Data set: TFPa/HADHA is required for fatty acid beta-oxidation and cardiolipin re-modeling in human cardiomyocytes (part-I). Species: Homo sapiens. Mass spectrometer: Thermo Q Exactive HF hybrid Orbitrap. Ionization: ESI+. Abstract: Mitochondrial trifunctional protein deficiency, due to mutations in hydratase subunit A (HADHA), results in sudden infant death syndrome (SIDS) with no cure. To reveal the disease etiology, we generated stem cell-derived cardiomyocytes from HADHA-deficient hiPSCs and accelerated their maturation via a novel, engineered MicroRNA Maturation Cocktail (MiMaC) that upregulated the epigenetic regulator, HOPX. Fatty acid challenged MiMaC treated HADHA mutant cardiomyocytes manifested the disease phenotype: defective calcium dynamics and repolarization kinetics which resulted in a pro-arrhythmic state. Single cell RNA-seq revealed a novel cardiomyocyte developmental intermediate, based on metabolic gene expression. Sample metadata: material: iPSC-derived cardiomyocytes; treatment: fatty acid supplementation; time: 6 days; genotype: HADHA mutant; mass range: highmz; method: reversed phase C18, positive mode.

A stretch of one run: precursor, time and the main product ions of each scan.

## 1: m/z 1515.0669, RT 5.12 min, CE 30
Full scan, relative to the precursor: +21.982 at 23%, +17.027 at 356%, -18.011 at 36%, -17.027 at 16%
- 1507.2064=43
- 767.5741=62
- 766.5714=85
- 713.3446=47
- 626.5188=167
- 625.5148=175
- 385.2752=137
- 304.2204=194
- 185.0770=146
- 184.0735=999
- 133.2876=40
- 87.3118=41
- 86.0962=54
- 81.0702=44

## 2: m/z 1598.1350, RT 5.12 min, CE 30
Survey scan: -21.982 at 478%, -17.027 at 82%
- 814.5721=42
- 806.5660=114
- 784.5858=195
- 304.2261=98
- 184.0734=999
- 146.9817=81
- 86.0966=122

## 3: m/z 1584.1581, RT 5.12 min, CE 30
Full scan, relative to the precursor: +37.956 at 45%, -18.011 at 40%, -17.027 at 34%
- 792.5898=152
- 184.0734=999
- 125.0001=74
- 86.0964=121

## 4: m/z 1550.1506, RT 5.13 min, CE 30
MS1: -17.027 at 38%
- 1550.1598=43
- 784.5844=93
- 766.5740=71
- 184.0733=999
- 124.9998=59
- 86.0964=108

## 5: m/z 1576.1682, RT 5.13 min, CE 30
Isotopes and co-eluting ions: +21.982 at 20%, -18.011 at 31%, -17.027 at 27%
- 793.5927=47
- 792.5901=46
- 785.5888=50
- 784.5841=58
- 185.0769=58
- 184.0733=999
- 124.9999=54
- 86.0965=100

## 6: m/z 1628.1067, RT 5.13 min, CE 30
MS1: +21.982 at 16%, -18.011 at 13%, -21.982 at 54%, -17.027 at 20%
- 629.5503=999
- 629.4397=45
- 304.1960=109
- 184.0736=366
- 95.0854=95
- 93.0698=43
- 81.0700=60
- 71.0857=56

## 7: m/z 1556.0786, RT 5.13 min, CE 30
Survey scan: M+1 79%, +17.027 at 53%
- 784.5758=42
- 601.5190=714
- 304.2051=90
- 184.0734=999
- 125.0002=52
- 95.0856=89
- 86.0965=145
- 81.0699=78

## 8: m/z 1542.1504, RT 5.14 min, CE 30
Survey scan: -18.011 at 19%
- 785.5896=70
- 784.5847=59
- 759.5656=50
- 758.5698=58
- 185.0767=53
- 184.0733=999
- 125.0001=47
- 86.0964=94

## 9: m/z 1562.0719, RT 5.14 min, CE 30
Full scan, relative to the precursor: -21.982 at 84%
- 385.2716=282
- 364.2619=123
- 304.2185=155
- 185.0768=70
- 184.0735=999
- 125.0007=41
- 86.0965=155

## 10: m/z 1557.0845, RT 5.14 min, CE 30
- 815.5857=46
- 713.3573=41
- 602.5211=539
- 601.5181=727
- 304.1976=152
- 184.0733=999
- 124.9992=47
- 95.0855=158
- 86.0966=119
- 81.0698=72

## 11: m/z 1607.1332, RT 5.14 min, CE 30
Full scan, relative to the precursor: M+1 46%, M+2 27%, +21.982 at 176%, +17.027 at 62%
- 792.5831=48
- 652.5377=50
- 304.1987=105
- 185.0761=45
- 184.0734=999
- 86.0965=106

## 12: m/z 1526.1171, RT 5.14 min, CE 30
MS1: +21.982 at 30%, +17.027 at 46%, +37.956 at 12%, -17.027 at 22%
- 784.5853=145
- 184.0734=999
- 125.0002=49
- 86.0964=111
